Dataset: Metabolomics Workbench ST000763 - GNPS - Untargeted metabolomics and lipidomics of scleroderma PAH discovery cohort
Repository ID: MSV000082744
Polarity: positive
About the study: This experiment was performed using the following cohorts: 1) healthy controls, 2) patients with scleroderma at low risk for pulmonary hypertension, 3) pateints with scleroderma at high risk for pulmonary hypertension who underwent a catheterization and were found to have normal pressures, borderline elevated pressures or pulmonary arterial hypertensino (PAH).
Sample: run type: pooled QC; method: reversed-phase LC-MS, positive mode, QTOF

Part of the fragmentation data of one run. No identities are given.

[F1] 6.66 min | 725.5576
119.0867;3,
129.0623;3,
203.1781;6,
204.1821;3,
266.2825;6,
267.2876;5,
269.2271;4,
279.2675;5,
280.2729;3,
361.2737;79,
362.2791;100,
364.2609;62,
365.2653;46,
484.2817;6,
485.2868;11,
583.5029;5,
584.5114;56,
707.5214;10

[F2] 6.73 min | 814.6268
184.0730;13,
185.0754;2,
186.0787;2,
631.5041;1,
755.4934;3,
756.5901;2,
758.5691;27,
814.6200;100

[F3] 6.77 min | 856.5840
184.0741;46,
673.5183;38,
797.5097;30,
798.6145;8,
856.5917;100

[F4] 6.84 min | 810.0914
125.0009;2,
184.0736;100,
626.5214;2,
750.5093;2,
808.0153;3

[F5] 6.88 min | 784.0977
86.0974;2,
124.9986;4,
184.0732;100,
185.0742;7,
782.5512;3

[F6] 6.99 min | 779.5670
184.0737;8,
185.0752;2,
387.2906;1,
388.2967;1,
389.3038;4,
390.3018;5,
391.2867;1,
392.2868;2,
504.3403;2,
580.5390;3,
594.5503;1,
637.5743;2,
638.5634;47,
720.5828;8,
721.5956;41,
744.6243;1,
745.5914;1,
779.5779;100

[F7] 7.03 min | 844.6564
184.0731;25,
659.5912;2,
785.5457;4,
786.5955;100

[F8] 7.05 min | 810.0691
86.0995;2,
124.9982;2,
184.0733;100,
185.0806;4,
604.5591;2,
626.5208;17,
750.5088;11,
760.6212;2,
782.6251;3,
783.5869;2,
784.6204;3,
791.6535;3,
810.0781;2

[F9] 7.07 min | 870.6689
184.0733;11,
812.6177;100,
870.6677;21

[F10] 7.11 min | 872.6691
184.0735;72,
185.0786;3,
602.3681;3,
735.4894;4,
772.6292;4,
785.6477;9,
785.6700;4,
813.6164;14,
813.6501;3,
814.6225;100,
842.6057;3,
869.8586;6

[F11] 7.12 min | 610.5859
59.0625;21,
312.2580;9,
313.2634;12,
337.2878;4,
338.2700;4,
339.2932;3,
369.3515;6,
573.4743;4,
575.4946;100,
593.4861;7,
610.5942;87

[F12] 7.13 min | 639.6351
88.1124;21,
264.2660;15,
264.2738;5,
311.3021;39,
534.5226;100,
540.5208;12,
622.2975;13

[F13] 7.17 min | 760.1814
124.9992;3,
184.0733;100,
185.0758;3,
741.6270;3

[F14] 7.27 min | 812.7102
86.0984;2,
125.0004;5,
184.0732;100,
185.0762;30,
794.6599;11,
810.0767;5

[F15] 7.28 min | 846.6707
184.0738;22,
788.6170;100

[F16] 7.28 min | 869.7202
184.0741;23,
811.6008;8,
811.6678;100,
869.7085;7

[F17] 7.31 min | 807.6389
184.0731;2,
579.5302;1,
624.5691;13,
720.5428;1,
748.5577;23,
807.6312;100

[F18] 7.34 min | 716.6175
83.0862;1,
100.1128;26,
317.1777;1,
319.1968;1,
325.2736;1,
339.2891;13,
353.3041;2,
364.2645;1,
378.2755;7,
462.2906;1,
506.3629;1,
575.5005;3,
575.5406;5,
609.2666;2,
617.1757;1,
698.5778;1,
716.6190;100

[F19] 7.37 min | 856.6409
184.0732;13,
673.4951;1,
739.6425;2,
757.6510;1,
796.6342;1,
796.6511;1,
797.5281;1,
798.6360;26,
856.6404;100

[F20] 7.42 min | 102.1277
58.0679;11,
60.0473;48,
60.0838;16,
72.0813;2,
74.0984;7,
84.0832;2,
102.1298;100

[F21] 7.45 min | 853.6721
184.0743;4,
185.0805;1,
363.2934;3,
392.2996;2,
670.6037;11,
736.5658;2,
754.5726;8,
754.6003;1,
790.6441;1,
793.5250;10,
794.5165;3,
794.5405;1,
794.5524;1,
794.6053;19,
795.6134;6,
795.6485;2,
823.6059;1,
853.6686;100

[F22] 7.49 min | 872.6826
184.0730;20,
814.6329;100

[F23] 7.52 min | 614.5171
83.0915;7,
100.1135;100,
266.9943;6,
281.0157;6,
295.0297;25,
314.2671;7,
337.2631;11,
549.3354;18,
563.3311;14,
563.3515;11,
579.5060;5,
579.5297;14,
597.3793;19,
597.4620;24,
597.5380;24

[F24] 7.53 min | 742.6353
100.1130;40,
184.0729;16,
184.0800;3,
308.3329;5,
337.2722;51,
339.2839;7,
406.3078;26,
406.3276;3,
423.3284;6,
441.3290;11,
579.5267;12,
601.5240;13,
601.5530;11,
601.5664;4,
638.4783;4,
699.4952;4,
707.4986;9,
742.6401;100

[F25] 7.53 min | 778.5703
116.1089;2,
116.1449;7,
184.0695;2,
221.0488;3,
294.3198;2,
307.2954;2,
359.2602;5,
387.2898;13,
392.2896;8,
461.2892;2,
473.3215;2,
579.5247;1,
637.5435;10,
637.5699;1,
719.5436;3,
725.6146;2,
778.5712;100

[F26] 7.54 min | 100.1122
53.0422;4,
55.0577;100,
83.0879;77,
100.1151;80

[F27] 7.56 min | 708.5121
383.1390;2,
439.2061;5,
495.2677;21,
551.3304;26,
607.3886;41,
663.4545;80,
667.2363;4,
708.5118;100

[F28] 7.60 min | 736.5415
74.0993;8,
100.1102;3,
184.0766;5,
369.3503;5,
369.3657;4,
417.8219;1,
547.4734;1,
575.5262;5,
611.2336;5,
701.5843;9,
736.5426;100

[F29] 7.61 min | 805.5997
143.1519;15,
184.0716;5,
184.0886;1,
185.0699;1,
352.2630;1,
385.2693;14,
386.2749;15,
420.3194;8,
420.3544;1,
421.3289;10,
643.6423;7,
664.5735;9,
746.4528;3,
746.4875;1,
746.6071;1,
788.6721;1,
805.5906;100

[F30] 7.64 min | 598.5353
299.2596;26,
313.2759;8,
325.2755;10,
327.2884;4,
339.2910;23,
563.5024;100,
581.5273;7,
598.5410;22

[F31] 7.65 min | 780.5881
184.0737;3,
294.3162;1,
307.2962;1,
361.2862;1,
389.3045;31,
392.2943;11,
512.3028;1,
512.3194;2,
597.4803;3,
639.5776;10,
721.4828;3,
762.5789;4,
780.5845;100

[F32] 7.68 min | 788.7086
125.0008;4,
184.0735;100,
185.0766;27,
770.6636;9,
786.1573;4

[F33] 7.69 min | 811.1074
184.0768;10,
586.6033;2,
587.5957;2,
626.5816;11,
627.5911;72,
750.5603;10,
751.5871;100,
787.6926;5,
808.0665;3

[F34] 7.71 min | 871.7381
184.0737;14,
812.5905;2,
813.6830;100,
871.7397;12

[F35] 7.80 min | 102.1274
58.0677;9,
58.0779;1,
60.0480;50,
60.0843;13,
72.0831;3,
74.0990;6,
84.0830;2,
102.1298;100

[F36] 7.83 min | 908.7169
184.0736;10,
490.3524;5,
835.6609;2,
850.6663;100,
908.7188;8

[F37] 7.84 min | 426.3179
83.0895;5,
100.1148;73,
162.9487;20,
215.1475;2,
222.0163;9,
262.2520;7,
417.3073;22,
426.3212;100

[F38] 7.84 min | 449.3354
59.0674;46,
419.3289;8,
449.3353;100

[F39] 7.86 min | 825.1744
184.0734;100,
185.0788;5,
640.5900;7,
640.6097;14,
641.6006;38,
641.6305;7,
652.6003;12,
653.6013;7,
765.5792;34,
765.6075;29,
776.5612;8,
776.6059;21,
777.5992;27,
808.5837;11,
812.6786;5,
813.6882;93,
814.6924;95,
825.1766;65

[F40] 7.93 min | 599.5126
59.0658;20,
231.0978;10,
326.2750;4,
564.5017;10,
599.5126;100

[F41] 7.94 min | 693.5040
59.0682;2,
224.2480;3,
236.2358;25,
264.2639;15,
295.1996;18,
321.2093;67,
377.2275;9,
377.2446;16,
546.5667;6,
558.5594;13,
576.5743;100,
579.5467;4,
594.5594;11,
594.5839;34,
633.4803;84,
633.5105;11

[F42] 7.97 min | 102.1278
58.0680;10,
60.0477;42,
60.0842;12,
72.0807;2,
74.1006;7,
84.0845;1,
102.1298;100

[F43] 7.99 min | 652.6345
59.0658;6,
137.1354;6,
245.2358;8,
263.2399;10,
353.2697;7,
355.2830;100,
379.2878;75,
407.3108;9,
407.3400;4,
435.3405;35,
519.4374;23,
547.4742;24,
575.4995;9,
575.5109;34,
617.5568;19,
634.5912;11,
635.3968;13,
652.6438;27

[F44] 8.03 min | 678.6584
59.0640;11,
184.0699;2,
284.2946;1,
379.2773;5,
379.2968;2,
381.3044;14,
435.3571;3,
489.3977;4,
491.4141;6,
561.5822;5,
578.5778;7,
579.5946;19,
580.5336;11,
601.5118;3,
602.5949;8,
620.6247;1,
661.5439;5,
678.6493;100

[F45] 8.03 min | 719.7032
250.2539;2,
262.2534;27,
264.2668;3,
280.2655;5,
319.2008;3,
321.2096;24,
377.2380;4,
572.5815;3,
584.5723;7,
602.5876;100,
620.5989;31,
659.4955;38,
719.7014;22

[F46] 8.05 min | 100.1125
53.0436;4,
55.0575;100,
83.0872;76,
100.1139;78

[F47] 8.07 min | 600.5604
133.0861;2,
239.2384;3,
299.2615;7,
313.2703;19,
327.2871;25,
383.3158;2,
415.2569;8,
565.5198;100,
583.4390;5,
583.5226;3,
600.5615;42

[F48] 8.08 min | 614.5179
83.0877;4,
85.0645;2,
95.0898;2,
100.1134;23,
100.1352;2,
281.0157;11,
295.0263;2,
313.2716;4,
314.2787;11,
315.2766;1,
340.2846;5,
579.3807;9,
579.5210;37,
579.5440;19,
597.3779;11,
597.3928;3,
597.4624;4,
614.5178;100

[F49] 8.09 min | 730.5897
100.1161;5,
184.0726;16,
339.2791;9,
339.2973;3,
369.3526;7,
369.3622;16,
595.5096;41,
645.5366;22,
645.5532;13,
730.5804;100

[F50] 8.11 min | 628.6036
250.2472;2,
252.2764;2,
262.2567;20,
264.2694;22,
282.2732;10,
328.2910;5,
339.2833;4,
340.3005;3,
341.2893;2,
411.3620;2,
439.3775;2,
439.3912;4,
593.5499;17,
598.6002;4,
610.5759;4,
610.6096;5,
611.4172;4,
628.5991;100

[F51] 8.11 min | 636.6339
59.0630;4,
250.2517;15,
252.2697;6,
264.2706;30,
268.2590;6,
282.2752;18,
299.3063;11,
337.2772;7,
339.2940;21,
341.3160;7,
537.5327;17,
554.4707;15,
600.6176;9,
601.5199;100,
618.6188;99,
619.5179;2,
619.5460;7,
636.6282;46

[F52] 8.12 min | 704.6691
59.0636;6,
59.0696;2,
100.1148;1,
184.0751;27,
185.0767;4,
189.1707;3,
303.2186;3,
335.2204;4,
337.2754;12,
370.3428;2,
370.3645;2,
644.5428;16,
704.6747;100

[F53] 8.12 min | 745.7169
184.0724;5,
252.2669;3,
262.2538;9,
264.2686;16,
282.2768;3,
467.4071;3,
604.5402;5,
610.5875;13,
628.6050;100,
646.6150;44,
685.5066;6,
745.7181;27

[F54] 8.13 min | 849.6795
184.0734;2,
666.6109;11,
724.3196;1,
790.6078;19,
849.6759;100

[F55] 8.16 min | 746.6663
100.1144;21,
184.0748;78,
262.2567;9,
263.2482;12,
264.2767;5,
282.2786;29,
369.3558;3,
605.5559;34,
629.5972;56,
629.6287;8,
647.6115;4,
746.6722;100

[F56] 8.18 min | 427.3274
100.1120;5,
162.9473;10,
264.2699;19,
418.3202;24,
418.3358;3,
427.3332;100

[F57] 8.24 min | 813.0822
124.9996;3,
184.0734;62,
185.0808;4,
264.2727;51,
278.2878;8,
292.3080;3,
296.2892;4,
614.6382;22,
616.6469;12,
632.6377;28,
632.6627;14,
650.6390;7,
787.6672;6,
794.6913;100,
810.6426;5

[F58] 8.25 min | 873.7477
184.0736;16,
786.6008;3,
815.7008;100,
873.7475;24

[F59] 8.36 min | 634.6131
248.2379;7,
250.2571;9,
252.2683;4,
262.2547;26,
264.2714;21,
265.2784;5,
280.2614;5,
369.3497;10,
598.5694;2,
598.6000;14,
604.6272;12,
616.6086;100,
617.6138;4,
634.6123;90

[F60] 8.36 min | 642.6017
67.0600;2,
314.2741;4,
315.2707;3,
339.2941;10,
340.2953;20,
341.2994;22,
342.3140;32,
343.3139;13,
383.3054;5,
439.3936;4,
481.4335;4,
606.5535;6,
607.5593;91,
625.5612;5,
625.5864;4,
642.5964;100

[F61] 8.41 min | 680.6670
59.0624;20,
381.2975;31,
383.3179;18,
409.3281;5,
435.3476;4,
463.3770;15,
491.4092;7,
495.2620;5,
519.4424;12,
547.4720;5,
551.3306;7,
575.5065;5,
603.5210;4,
607.3968;8,
662.6467;4,
663.4572;22,
663.5340;4,
680.6671;100

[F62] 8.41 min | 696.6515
74.0981;4,
100.1126;15,
293.2242;3,
369.3515;28,
579.5331;9,
579.5544;3,
580.5410;5,
581.5431;100,
605.5908;7,
623.6163;4,
661.5431;3,
679.5279;10,
696.6479;53

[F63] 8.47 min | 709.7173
88.1129;28,
236.2389;11,
254.2488;4,
264.2703;4,
368.3807;2,
586.5981;9,
604.6063;68,
608.3719;3,
610.6176;15,
622.6107;22,
664.4626;3,
709.7175;100

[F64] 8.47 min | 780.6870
83.0872;1,
100.1127;11,
184.0719;1,
351.1839;1,
369.3550;1,
432.3628;1,
575.4765;1,
597.4836;1,
720.5779;1,
721.4767;1,
780.6859;100

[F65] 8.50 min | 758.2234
147.0662;1,
207.0348;2,
221.0849;4,
267.0008;1,
281.0523;20,
295.1039;1,
324.9862;1,
326.9676;2,
341.0197;7,
355.0712;6,
415.0401;7,
429.0898;8,
474.9950;1,
503.1095;11,
563.0765;1,
758.2234;100

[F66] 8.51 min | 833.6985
59.0584;1,
59.0651;2,
184.0738;5,
553.3665;1,
616.5129;3,
650.5688;8,
650.6138;3,
771.5660;1,
773.4254;3,
773.5864;1,
774.4936;3,
774.5159;12,
774.5748;7,
774.6047;9,
798.6608;8,
833.6862;100

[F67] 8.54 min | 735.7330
88.1135;21,
250.2557;2,
262.2554;10,
278.2861;11,
280.2658;2,
282.2820;2,
296.2944;1,
339.2877;2,
588.6075;2,
600.6108;6,
612.5950;1,
612.6147;3,
618.6199;57,
630.6187;52,
636.6297;21,
648.6323;19,
718.5323;2,
735.7336;100

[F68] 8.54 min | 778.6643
88.1160;2,
100.1147;5,
193.0169;3,
209.0064;1,
221.0478;19,
461.2907;9,
473.3205;9,
473.3351;11,
491.3576;2,
579.5337;7,
670.6091;2,
725.6297;14,
743.6169;48,
760.5415;2,
760.6466;3,
761.6331;12,
778.6660;100

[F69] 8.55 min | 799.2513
59.0631;4,
799.2440;100

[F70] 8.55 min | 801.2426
59.0647;27,
801.2338;100

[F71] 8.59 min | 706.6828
59.0631;9,
333.2868;14,
339.2906;9,
385.3475;34,
407.3168;16,
409.3260;24,
411.3510;40,
433.3322;30,
461.3651;18,
489.3892;7,
547.4789;17,
573.4722;10,
573.4950;27,
601.5217;27,
646.5726;9,
671.5643;27,
689.5728;31,
706.6815;100

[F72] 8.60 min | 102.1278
57.0722;1,
58.0687;13,
59.9002;1,
60.0480;30,
60.0843;13,
61.0688;1,
72.0827;2,
74.0989;10,
84.0938;1,
102.1296;100

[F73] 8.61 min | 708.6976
59.0638;16,
369.3514;12,
385.3430;9,
387.3654;9,
412.3510;5,
413.3629;9,
434.3472;19,
462.3616;5,
549.4719;13,
630.6239;9,
645.5999;28,
650.6411;6,
663.4280;9,
663.4542;27,
667.3400;22,
673.5573;16,
691.5728;16,
708.7029;100

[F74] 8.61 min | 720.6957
59.0625;9,
88.1139;5,
184.0729;5,
264.2638;3,
369.3512;21,
369.3674;5,
579.5374;84,
619.6002;6,
619.6196;10,
621.6182;6,
633.6207;2,
633.6316;10,
644.6284;2,
661.5392;8,
662.5377;3,
685.5618;6,
703.5820;14,
720.6938;100
